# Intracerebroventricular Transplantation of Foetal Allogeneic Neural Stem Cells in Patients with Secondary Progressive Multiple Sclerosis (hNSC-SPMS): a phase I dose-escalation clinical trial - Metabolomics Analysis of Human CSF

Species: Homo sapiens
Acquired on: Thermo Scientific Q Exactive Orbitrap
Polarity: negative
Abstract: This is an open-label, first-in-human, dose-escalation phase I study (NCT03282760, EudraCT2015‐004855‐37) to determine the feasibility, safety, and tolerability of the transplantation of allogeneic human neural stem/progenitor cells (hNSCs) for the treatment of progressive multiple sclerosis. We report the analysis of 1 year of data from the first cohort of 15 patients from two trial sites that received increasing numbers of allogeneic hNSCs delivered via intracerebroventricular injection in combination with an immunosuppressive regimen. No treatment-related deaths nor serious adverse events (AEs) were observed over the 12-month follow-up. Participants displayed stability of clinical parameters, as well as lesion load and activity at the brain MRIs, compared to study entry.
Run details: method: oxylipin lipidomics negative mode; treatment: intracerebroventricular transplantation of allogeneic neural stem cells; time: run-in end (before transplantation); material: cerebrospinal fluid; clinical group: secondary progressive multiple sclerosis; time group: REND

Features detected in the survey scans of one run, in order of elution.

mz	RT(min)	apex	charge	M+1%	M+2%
112.0755	6.38	2.0e4	-	-	-
161.0538	6.38	2.1e4	-	-	-
233.0928	6.39	2.1e4	-	-	-
224.0934	6.39	2.2e4	-	-	-
186.0415	6.39	2.0e4	-	-	-
172.0382	6.40	2.6e4	-	-	-
160.0616	6.40	2.4e4	-	-	-
226.1194	6.43	2.1e4	-	-	-
254.1046	6.43	2.7e4	-	-	-
189.0852	6.43	2.0e4	-	-	-
225.0886	6.45	2.0e4	-	-	-
226.0983	6.46	2.2e4	-	-	-
156.0194	6.47	2.2e4	-	-	-
196.0721	6.48	2.6e4	-	-	-
258.1355	6.48	2.2e4	-	-	-
231.1135	6.48	2.2e4	-	-	-
262.1198	6.48	2.2e4	-	-	-
190.0865	6.48	2.0e4	-	-	-
171.0431	6.48	2.0e4	-	-	-
248.1041	6.49	2.4e4	-	-	-
117.0082	6.49	2.1e4	-	-	-
210.0662	6.49	2.9e4	-	-	-
215.0821	6.49	2.1e4	-	-	-
192.0848	6.50	2.2e4	-	-	-
224.0934	6.51	2.4e4	-	-	-
119.0432	6.51	2.6e4	-	-	-
222.0781	6.51	2.3e4	-	-	-
127.0390	6.51	2.2e4	-	-	-
197.0573	6.51	2.0e4	-	-	-
212.0573	6.52	2.9e4	-	-	-
145.0585	6.52	2.7e4	-	-	-
120.0272	6.52	2.7e4	-	-	-
122.0110	6.52	2.5e4	-	-	-
108.0078	6.52	2.3e4	-	-	-
198.0415	6.53	2.6e4	-	-	-
252.1353	6.53	2.3e4	-	-	-
202.1079	6.53	2.3e4	-	-	-
214.1085	6.53	2.2e4	-	-	-
196.0511	6.53	2.2e4	-	-	-
267.1353	6.53	2.1e4	-	-	-
160.0700	6.53	2.7e4	-	-	-
155.0897	6.53	2.3e4	-	-	-
172.0382	6.53	2.3e4	-	-	-
211.0983	6.53	2.2e4	-	-	-
258.1248	6.53	2.1e4	-	-	-
148.0585	6.55	2.5e4	-	-	-
112.0754	6.55	2.5e4	-	-	-
187.9411	6.55	2.3e4	-	-	-
497.0931	6.56	2.3e4	-	-	-
128.0116	6.56	2.0e4	-	-	-
159.0191	6.56	2.5e4	-	-	-
226.0982	6.56	2.3e4	-	-	-
159.0404	6.57	2.6e4	-	-	-
176.0710	6.57	2.4e4	-	-	-
171.0431	6.58	2.2e4	-	-	-
132.0321	6.58	2.1e4	-	-	-
215.0822	6.58	2.0e4	-	-	-
201.1027	6.59	2.1e4	-	-	-
100.9322	6.60	2.5e4	-	-	-
160.0616	6.60	2.5e4	-	-	-
213.1240	6.60	2.4e4	-	-	-
108.0077	6.61	2.2e4	-	-	-
117.0081	6.61	2.0e4	-	-	-
497.0927	6.62	2.1e4	-	-	-
223.0729	6.64	2.4e4	-	-	-
200.0460	6.64	2.8e4	-	-	-
214.1085	6.64	2.3e4	-	-	-
193.0514	6.64	2.2e4	-	-	-
114.0741	6.64	2.1e4	-	-	-
225.0885	6.64	2.0e4	-	-	-
257.1044	6.65	2.8e4	-	-	-
160.0389	6.65	2.6e4	-	-	-
411.1582	6.65	2.2e4	-	-	-
193.0725	6.65	2.1e4	-	-	-
136.0756	6.65	2.1e4	-	-	-
132.0321	6.65	2.0e4	-	-	-
215.0093	6.66	2.1e4	-	-	-
209.0827	6.66	2.2e4	-	-	-
229.0728	6.67	2.6e4	-	-	-
147.0382	6.70	2.8e4	-	-	-
189.0852	6.70	2.1e4	-	-	-
187.9411	6.71	2.5e4	-	-	-
215.0570	6.72	2.2e4	-	-	-
224.0935	6.72	2.8e4	-	-	-
155.0897	6.72	2.2e4	-	-	-
258.1247	6.73	2.3e4	-	-	-
145.0586	6.73	2.2e4	-	-	-
263.1402	6.73	2.1e4	-	-	-
168.0194	6.73	2.3e4	-	-	-
120.0079	6.74	2.3e4	-	-	-
196.0510	6.75	2.6e4	-	-	-
228.0776	6.75	2.5e4	-	-	-
248.1040	6.75	2.3e4	-	-	-
229.0728	6.77	2.2e4	-	-	-
203.0569	6.78	3.2e4	-	-	-
115.0136	6.78	2.9e4	-	-	-
266.1512	6.78	2.5e4	-	-	-
215.0823	6.79	2.1e4	-	-	-
235.1449	6.79	2.1e4	-	-	-
233.1292	6.81	2.8e4	-	-	-
